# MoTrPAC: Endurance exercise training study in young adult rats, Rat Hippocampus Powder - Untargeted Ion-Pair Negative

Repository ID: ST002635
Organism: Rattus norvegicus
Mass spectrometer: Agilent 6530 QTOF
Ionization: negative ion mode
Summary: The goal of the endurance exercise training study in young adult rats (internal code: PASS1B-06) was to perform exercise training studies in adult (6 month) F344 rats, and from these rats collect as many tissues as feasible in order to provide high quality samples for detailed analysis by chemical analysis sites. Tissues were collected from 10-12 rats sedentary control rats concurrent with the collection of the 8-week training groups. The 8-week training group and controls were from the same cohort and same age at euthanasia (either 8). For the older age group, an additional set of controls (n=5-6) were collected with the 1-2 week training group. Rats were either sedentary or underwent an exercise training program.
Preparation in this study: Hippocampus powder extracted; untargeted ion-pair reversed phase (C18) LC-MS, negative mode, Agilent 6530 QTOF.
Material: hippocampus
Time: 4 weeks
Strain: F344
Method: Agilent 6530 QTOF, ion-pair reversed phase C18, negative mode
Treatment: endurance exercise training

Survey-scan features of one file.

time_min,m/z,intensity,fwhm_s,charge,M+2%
0.27,574.962,1.3e3,14,-,-
0.28,310.203,1.4e3,7,-,-
0.28,616.952,9.4e2,10,-,-
0.32,638.979,1.0e3,8,-,-
0.35,510.936,9.0e2,42,-,-
0.40,562.983,1.0e3,15,-,-
0.47,574.952,1.2e3,20,-,-
0.48,540.973,1.0e3,10,-,-
0.52,638.967,1.1e3,6,-,-
0.53,576.938,1.1e3,27,-,-
0.53,664.960,9.1e2,10,-,-
0.58,596.960,1.0e3,15,-,-
0.58,698.933,9.2e2,11,-,-
0.60,476.965,9.3e2,26,-,-
0.60,610.910,8.9e2,12,-,-
0.61,616.928,1.3e3,15,-,-
0.65,545.010,9.8e2,21,-,-
0.66,662.987,1.0e3,19,-,-
0.66,776.911,9.7e2,20,-,-
0.66,440.968,8.9e2,37,-,-
0.68,674.941,1.0e3,11,-,-
0.73,550.887,8.9e2,18,-,-
0.76,610.901,1.0e3,11,-,-
0.78,534.916,1.1e3,17,-,-
0.78,540.970,9.3e2,29,-,-
0.80,574.954,1.0e3,16,-,-
0.83,1037.931,1.9e3,20,-,-
0.83,622.969,1.1e3,13,-,-
0.83,514.960,9.1e2,7,-,-
0.83,416.980,9.0e2,35,-,-
0.93,116.929,1.8e3,10,-,-
0.98,620.996,3.1e3,5,-,-
1.00,898.945,1.9e3,11,-,-
1.01,656.960,1.3e3,14,-,-
1.03,397.006,3.4e3,8,-,-
1.03,788.938,2.6e3,7,-,-
1.03,1150.919,2.5e3,10,-,-
1.03,1005.003,2.1e3,9,-,-
1.03,1038.965,1.7e3,5,-,-
1.05,201.039,4.1e3,7,-,-
1.05,1050.939,3.7e3,7,1,-
1.05,766.009,2.1e3,10,-,-
1.05,1135.947,1.6e3,9,-,-
1.06,1132.933,4.2e3,10,1,-
1.06,774.961,4.2e3,10,-,-
1.06,283.047,3.9e3,7,-,-
1.06,968.933,3.0e3,7,-,-
1.08,381.030,4.1e3,6,-,-
1.08,1152.924,1.8e3,6,-,-
1.08,1109.007,1.8e3,9,-,-
1.08,1111.917,1.4e3,9,-,-
1.10,1023.933,4.2e3,5,-,-
1.10,1172.422,3.9e3,6,-,-
1.10,1107.938,3.9e3,7,-,-
1.10,983.937,3.8e3,5,2,-
1.10,1048.898,3.8e3,7,-,-
1.10,1146.878,3.6e3,9,-,-
1.10,1148.930,3.4e3,10,-,-
1.10,1089.413,3.4e3,4,1,-
1.10,1179.409,3.2e3,4,2,-
1.10,1171.419,3.1e3,6,-,-
1.10,1097.955,2.9e3,7,-,-
1.10,1015.953,2.9e3,8,-,-
1.10,1124.855,2.9e3,7,-,-
1.10,1146.944,2.8e3,8,2,-
1.10,982.937,2.8e3,6,2,-
1.10,1139.404,2.6e3,5,-,-
1.10,1033.425,2.4e3,5,2,-
1.10,1091.030,2.4e3,8,-,-
1.10,650.914,2.3e3,4,-,-
1.10,1098.392,2.3e3,4,-,-
1.10,1040.419,2.3e3,5,-,-
1.10,966.959,2.2e3,6,1,-
1.10,1188.446,2.2e3,6,-,-
1.10,1160.930,2.0e3,6,-,-
1.10,1106.447,1.9e3,8,1,-
1.10,1058.458,1.9e3,8,-,-
1.10,619.049,1.7e3,7,-,-
1.10,1090.461,1.7e3,6,-,-
1.11,1031.927,4.2e3,6,-,-
1.11,1097.900,4.2e3,4,-,-
1.11,1137.900,4.1e3,5,-,-
1.11,254.983,4.1e3,8,-,-
1.11,1164.427,4.0e3,6,2,-
1.11,1064.941,4.0e3,10,2,-
1.11,942.863,3.9e3,6,-,-
1.11,1082.420,3.8e3,5,2,-
1.11,354.966,3.8e3,5,-,-
1.11,1016.951,3.8e3,10,-,-
1.11,1039.915,3.7e3,7,-,-
1.11,1123.423,3.6e3,7,2,-
1.11,1131.413,3.5e3,6,2,-
1.11,1074.435,3.3e3,5,-,-
1.11,1145.892,3.2e3,5,-,-
1.11,1096.899,3.2e3,4,-,-
1.11,1038.850,3.2e3,6,-,-
1.11,1114.438,3.2e3,5,2,-
1.11,1041.419,3.1e3,5,2,-
1.11,159.001,3.1e3,5,-,-
1.11,1155.439,3.0e3,8,1,71
1.11,999.911,3.0e3,6,-,-
1.11,1066.929,2.9e3,7,-,-
1.11,950.916,2.9e3,7,-,-
1.11,981.073,2.8e3,5,-,-
1.11,1073.433,2.8e3,5,-,-
1.11,536.955,2.7e3,4,-,-
1.11,1025.444,2.5e3,4,-,-
1.11,1197.439,2.5e3,7,2,-
1.11,1024.440,2.4e3,6,-,-
1.11,1049.957,2.3e3,5,-,-
1.11,1032.427,2.3e3,4,-,-
1.11,941.931,2.2e3,4,-,-
1.11,1148.448,2.2e3,7,-,-
1.11,815.007,1.9e3,11,-,-
1.11,813.059,1.9e3,7,-,-
1.11,945.998,1.8e3,8,-,-
1.11,783.059,1.8e3,6,-,-
1.11,717.026,1.7e3,5,-,-
1.11,933.947,1.6e3,6,-,-
1.13,1026.996,3.3e3,8,-,-
1.13,1044.980,2.4e3,10,-,-
1.13,897.015,2.4e3,6,-,-
1.13,979.946,1.9e3,7,-,-
1.16,669.095,2.8e3,7,-,-
1.21,278.982,3.6e3,5,-,-
1.21,242.081,2.0e3,3,-,-
1.21,573.221,1.6e3,4,-,-
1.21,316.118,1.4e3,4,-,-
1.23,410.127,2.7e3,4,-,-
1.23,271.005,2.1e3,4,-,-
1.25,459.141,2.2e3,4,-,-
1.25,967.138,1.0e3,5,-,-
1.28,364.093,2.2e3,6,-,-
1.28,466.124,2.2e3,6,-,-
1.28,993.305,1.1e3,5,-,-
1.30,470.134,1.5e3,4,-,-
1.30,664.213,1.2e3,5,-,-
1.30,645.249,1.1e3,6,-,-
1.31,1073.395,3.1e3,5,1,44
1.31,388.160,2.4e3,4,-,-
1.31,407.201,2.3e3,5,-,-
1.31,670.265,1.6e3,4,-,-
1.31,476.188,1.4e3,4,-,-
1.33,1045.010,4.1e3,5,1,-
1.33,1079.450,2.8e3,5,1,-
1.35,283.114,3.7e3,4,-,-
1.35,796.283,2.6e3,4,-,-
1.35,277.059,2.1e3,5,-,-
1.35,545.251,1.5e3,4,-,-
1.35,472.179,1.2e3,5,-,-
1.35,452.138,1.2e3,4,-,-
1.40,1050.319,2.1e3,3,-,-
1.40,242.080,2.1e3,6,-,-
1.40,448.093,1.8e3,3,-,-
1.40,425.145,1.5e3,6,-,-
1.40,633.120,1.4e3,6,-,-
1.40,196.029,1.3e3,7,-,-
1.40,800.215,1.1e3,4,-,-
1.40,265.026,1.1e3,4,-,-
1.41,1018.225,3.6e3,3,-,-
1.41,506.144,3.5e3,5,-,-
1.41,971.248,3.0e3,10,1,-
1.41,830.228,3.0e3,10,-,-
1.41,1159.244,2.7e3,5,-,-
1.41,689.211,2.7e3,4,-,-
1.41,422.051,2.4e3,5,-,-
1.41,835.160,2.3e3,4,-,-
1.41,1040.204,2.3e3,5,1,-
1.41,899.187,2.2e3,4,-,-
1.41,1102.316,2.2e3,4,-,-
1.41,694.140,1.9e3,5,-,-
1.41,617.146,1.9e3,4,-,-
1.41,758.168,1.9e3,5,-,-
1.41,1082.252,1.6e3,5,-,-
1.41,890.248,1.3e3,4,-,-
1.41,566.164,1.3e3,4,-,-
1.41,1056.176,1.1e3,7,-,-
1.41,1030.257,1.1e3,5,-,-
1.43,627.098,4.2e3,15,-,-
1.43,303.013,4.2e3,17,-,-
1.43,784.088,3.6e3,15,1,-
1.43,1181.224,2.5e3,5,1,-
1.43,563.069,2.2e3,4,-,-
1.43,685.115,1.2e3,7,-,-
1.43,857.139,1.1e3,6,-,-
1.43,852.211,1.0e3,8,-,-
1.43,774.140,1.0e3,5,-,-
1.43,993.230,1.0e3,10,-,-
1.43,1062.182,9.8e2,6,-,-
1.43,502.052,9.8e2,14,-,-
1.43,1014.130,9.5e2,4,-,-
1.45,951.183,3.9e3,11,-,-
1.45,925.108,3.4e3,15,1,-
1.45,1066.125,3.3e3,14,1,-
1.45,585.050,2.9e3,17,-,-
1.45,810.164,2.7e3,11,-,-
1.45,967.153,2.3e3,11,1,-
1.45,669.144,1.8e3,9,-,-
1.45,806.070,1.8e3,16,-,-
1.45,318.988,1.5e3,15,-,-
